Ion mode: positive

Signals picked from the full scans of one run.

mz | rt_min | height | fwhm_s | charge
130.970 | 12.54 | 1.7e1 | 4 | -
128.953 | 12.54 | 1.7e1 | 7 | -
289.647 | 12.56 | 9.1e0 | 4 | -
335.277 | 12.56 | 9.1e0 | 6 | -
184.993 | 12.57 | 4.0e1 | 7 | -
141.001 | 12.57 | 2.8e1 | 8 | -
301.142 | 12.57 | 1.3e1 | 4 | -
112.967 | 12.57 | 1.0e1 | 2 | -
556.455 | 12.61 | 1.1e1 | 7 | -
572.474 | 12.61 | 9.1e0 | 4 | -
101.012 | 12.61 | 9.1e0 | 8 | -
158.009 | 12.62 | 1.7e1 | 9 | -
512.420 | 12.62 | 1.8e1 | 6 | -
223.993 | 12.63 | 1.9e1 | 3 | -
101.012 | 12.63 | 9.1e0 | 8 | -
165.990 | 12.64 | 1.6e1 | 15 | -
178.997 | 12.65 | 9.1e0 | 10 | -
241.894 | 12.66 | 1.9e1 | 5 | -
117.965 | 12.66 | 1.8e1 | 8 | -
159.975 | 12.66 | 1.0e1 | 4 | -
101.071 | 12.67 | 1.3e1 | 10 | -
141.991 | 12.68 | 2.3e1 | 5 | -
128.955 | 12.68 | 1.6e1 | 9 | -
165.995 | 12.69 | 1.4e1 | 5 | -
111.983 | 12.70 | 1.1e1 | 3 | -
424.372 | 12.70 | 1.1e1 | 5 | -
113.017 | 12.72 | 2.6e1 | 17 | -
183.972 | 12.72 | 1.0e1 | 6 | -
243.892 | 12.73 | 1.8e1 | 6 | -
158.010 | 12.76 | 2.0e1 | 4 | -
571.475 | 12.76 | 1.9e1 | 4 | -
408.355 | 12.77 | 1.2e1 | 4 | -
158.968 | 12.79 | 3.8e1 | 3 | -
156.997 | 12.79 | 1.3e1 | 6 | -
473.342 | 12.79 | 1.3e1 | 5 | -
137.969 | 12.79 | 1.0e1 | 3 | -
184.990 | 12.80 | 3.8e1 | 5 | -
145.960 | 12.80 | 2.1e1 | 3 | -
243.890 | 12.81 | 2.5e1 | 3 | -
142.994 | 12.81 | 1.5e1 | 10 | -
117.963 | 12.81 | 1.0e1 | 6 | -
385.295 | 12.82 | 1.5e1 | 4 | -
429.325 | 12.83 | 2.9e1 | 4 | 1
144.988 | 12.83 | 1.1e1 | 3 | -
452.399 | 12.83 | 1.0e1 | 3 | 1
113.967 | 12.84 | 3.0e1 | 21 | -
223.992 | 12.84 | 2.1e1 | 4 | -
335.267 | 12.85 | 1.8e1 | 7 | -
112.519 | 12.86 | 2.4e1 | 36 | -
338.282 | 12.86 | 1.8e1 | 7 | -
385.307 | 12.86 | 1.8e1 | 6 | -
113.017 | 12.87 | 2.7e1 | 18 | -
509.294 | 12.87 | 1.7e1 | 3 | -
137.969 | 12.87 | 1.5e1 | 3 | -
101.075 | 12.88 | 1.3e1 | 4 | -
284.914 | 12.88 | 1.1e1 | 4 | -
117.964 | 12.89 | 1.6e1 | 6 | -
138.977 | 12.89 | 1.0e1 | 5 | -
408.363 | 12.90 | 1.5e1 | 5 | -
114.019 | 12.90 | 9.1e0 | 10 | -
340.359 | 12.91 | 1.5e1 | 6 | -
489.272 | 12.93 | 1.0e1 | 5 | -
385.301 | 12.95 | 1.8e1 | 14 | -
101.073 | 12.95 | 1.4e1 | 11 | -
158.966 | 12.95 | 4.6e1 | 14 | -
115.968 | 12.95 | 3.2e1 | 14 | -
101.011 | 12.95 | 1.1e1 | 4 | -
282.920 | 12.95 | 9.1e0 | 9 | -
531.285 | 12.96 | 9.2e0 | 3 | -
363.313 | 12.97 | 1.3e1 | 11 | -
110.018 | 12.99 | 2.3e1 | 5 | -
873.520 | 13.00 | 1.6e1 | 3 | -
572.463 | 13.00 | 1.5e1 | 6 | -
138.979 | 13.00 | 1.0e1 | 5 | -
179.001 | 13.01 | 1.0e1 | 6 | -
282.920 | 13.01 | 9.1e0 | 9 | -
128.955 | 13.03 | 1.4e1 | 6 | -
182.972 | 13.04 | 3.3e1 | 7 | -
711.487 | 13.04 | 1.5e1 | 3 | -
115.969 | 13.05 | 3.3e1 | 8 | -
531.407 | 13.05 | 2.6e1 | 7 | -
158.007 | 13.05 | 1.5e1 | 19 | -
465.226 | 13.06 | 1.6e1 | 5 | -
341.278 | 13.06 | 1.4e1 | 5 | -
184.992 | 13.06 | 4.9e1 | 20 | -
182.968 | 13.06 | 3.5e1 | 7 | -
571.469 | 13.06 | 1.6e1 | 4 | -
243.887 | 13.07 | 2.3e1 | 7 | -
165.991 | 13.07 | 1.9e1 | 3 | -
130.975 | 13.07 | 1.1e1 | 3 | -
313.909 | 13.08 | 1.1e1 | 10 | -
145.961 | 13.09 | 1.5e1 | 4 | -
144.983 | 13.09 | 1.2e1 | 3 | -
465.717 | 13.10 | 1.1e1 | 7 | -
223.995 | 13.11 | 2.1e1 | 18 | -
142.993 | 13.11 | 1.5e1 | 7 | -
364.350 | 13.11 | 1.0e1 | 4 | -
245.890 | 13.12 | 1.4e1 | 8 | -
114.018 | 13.12 | 9.1e0 | 4 | -
112.081 | 13.13 | 1.3e1 | 4 | -
156.993 | 13.13 | 1.2e1 | 5 | -
137.968 | 13.13 | 1.1e1 | 4 | -
138.980 | 13.14 | 1.5e1 | 2 | -
101.074 | 13.17 | 1.7e1 | 8 | -
429.322 | 13.17 | 1.4e1 | 4 | -
340.367 | 13.17 | 1.7e1 | 4 | -
142.996 | 13.20 | 1.1e1 | 4 | -
158.966 | 13.21 | 3.5e1 | 14 | -
141.963 | 13.21 | 2.7e1 | 5 | -
125.969 | 13.21 | 1.2e1 | 5 | -
145.959 | 13.23 | 1.9e1 | 5 | -
165.992 | 13.23 | 1.4e1 | 4 | -
101.511 | 13.23 | 1.3e1 | 11 | -
130.973 | 13.23 | 1.1e1 | 8 | -
115.968 | 13.24 | 3.2e1 | 48 | -
101.072 | 13.24 | 1.6e1 | 4 | -
140.999 | 13.28 | 3.2e1 | 35 | -
243.890 | 13.28 | 3.0e1 | 13 | -
138.981 | 13.29 | 1.3e1 | 5 | -
337.281 | 13.30 | 2.4e1 | 7 | -
284.922 | 13.31 | 1.3e1 | 6 | -
112.966 | 13.31 | 1.1e1 | 4 | -
143.963 | 13.33 | 4.9e1 | 6 | -
101.010 | 13.34 | 1.0e1 | 14 | -
284.916 | 13.35 | 1.4e1 | 4 | -
353.279 | 13.36 | 2.6e1 | 3 | -
142.996 | 13.36 | 1.9e1 | 3 | -
158.969 | 13.39 | 2.9e1 | 12 | -
245.885 | 13.39 | 1.5e1 | 5 | -
261.232 | 13.40 | 1.0e1 | 4 | -
353.273 | 13.41 | 1.9e1 | 4 | -
146.989 | 13.43 | 9.1e0 | 5 | -
571.480 | 13.44 | 2.1e1 | 5 | -
156.999 | 13.44 | 9.1e0 | 4 | -
223.995 | 13.45 | 2.0e1 | 8 | -
137.967 | 13.45 | 1.1e1 | 12 | -
256.920 | 13.45 | 1.0e1 | 5 | -
243.895 | 13.45 | 3.2e1 | 4 | -
241.885 | 13.45 | 1.8e1 | 4 | -
117.966 | 13.45 | 1.3e1 | 4 | -
141.959 | 13.47 | 2.3e1 | 5 | -
154.976 | 13.47 | 1.5e1 | 4 | -
491.282 | 13.48 | 3.4e1 | 5 | -
337.282 | 13.48 | 2.8e1 | 11 | -
223.992 | 13.48 | 2.2e1 | 6 | -
182.966 | 13.50 | 3.3e1 | 3 | -
483.275 | 13.50 | 1.9e1 | 4 | -
284.926 | 13.50 | 1.5e1 | 5 | -
142.997 | 13.50 | 1.4e1 | 5 | -
302.983 | 13.51 | 2.4e1 | 4 | -
641.146 | 13.51 | 9.1e0 | 4 | -
153.959 | 13.52 | 9.1e0 | 5 | -
154.971 | 13.53 | 1.6e1 | 2 | -
165.988 | 13.53 | 1.5e1 | 4 | -
526.454 | 13.53 | 1.1e1 | 6 | -
114.015 | 13.53 | 1.0e1 | 5 | -
182.971 | 13.54 | 2.7e1 | 3 | -
466.281 | 13.54 | 1.6e1 | 6 | -
337.278 | 13.55 | 2.4e1 | 8 | -
540.200 | 13.55 | 1.4e1 | 8 | -
144.987 | 13.55 | 1.3e1 | 2 | -
290.618 | 13.55 | 1.1e1 | 5 | 2
483.285 | 13.56 | 2.4e1 | 4 | -
313.911 | 13.56 | 1.4e1 | 8 | -
510.303 | 13.56 | 1.2e1 | 5 | -
270.102 | 13.56 | 2.0e1 | 7 | -
113.970 | 13.56 | 1.8e1 | 6 | -
541.194 | 13.56 | 1.7e1 | 14 | -
483.277 | 13.57 | 3.0e1 | 13 | -
447.257 | 13.58 | 4.9e1 | 14 | -
291.606 | 13.58 | 1.0e1 | 4 | -
130.972 | 13.58 | 9.1e0 | 8 | -
505.260 | 13.59 | 2.8e1 | 15 | -
491.289 | 13.60 | 3.3e1 | 3 | 1
243.891 | 13.61 | 3.4e1 | 4 | -
145.961 | 13.61 | 2.8e1 | 6 | -
117.964 | 13.61 | 1.1e1 | 2 | -
509.299 | 13.62 | 2.3e1 | 3 | -
537.201 | 13.62 | 1.8e1 | 6 | -
290.615 | 13.62 | 1.6e1 | 9 | -
158.965 | 13.64 | 2.1e1 | 5 | -
304.980 | 13.64 | 1.1e1 | 8 | -
539.198 | 13.66 | 3.7e1 | 10 | -
140.998 | 13.66 | 3.4e1 | 22 | -
186.983 | 13.66 | 3.1e1 | 3 | -
142.994 | 13.66 | 2.2e1 | 19 | -
256.923 | 13.66 | 1.3e1 | 8 | -
473.279 | 13.66 | 2.4e1 | 5 | -
144.987 | 13.66 | 1.0e1 | 3 | -
417.249 | 13.67 | 1.1e1 | 8 | -
113.968 | 13.68 | 2.4e1 | 5 | -
101.509 | 13.68 | 1.3e1 | 9 | -
337.285 | 13.70 | 1.6e1 | 5 | -
165.992 | 13.71 | 2.2e1 | 29 | -
144.990 | 13.71 | 1.3e1 | 2 | -
540.202 | 13.72 | 9.1e0 | 3 | -
312.272 | 13.74 | 1.9e1 | 3 | -
101.012 | 13.74 | 9.1e0 | 3 | -
186.988 | 13.75 | 3.0e1 | 8 | -
284.918 | 13.75 | 2.0e1 | 5 | -
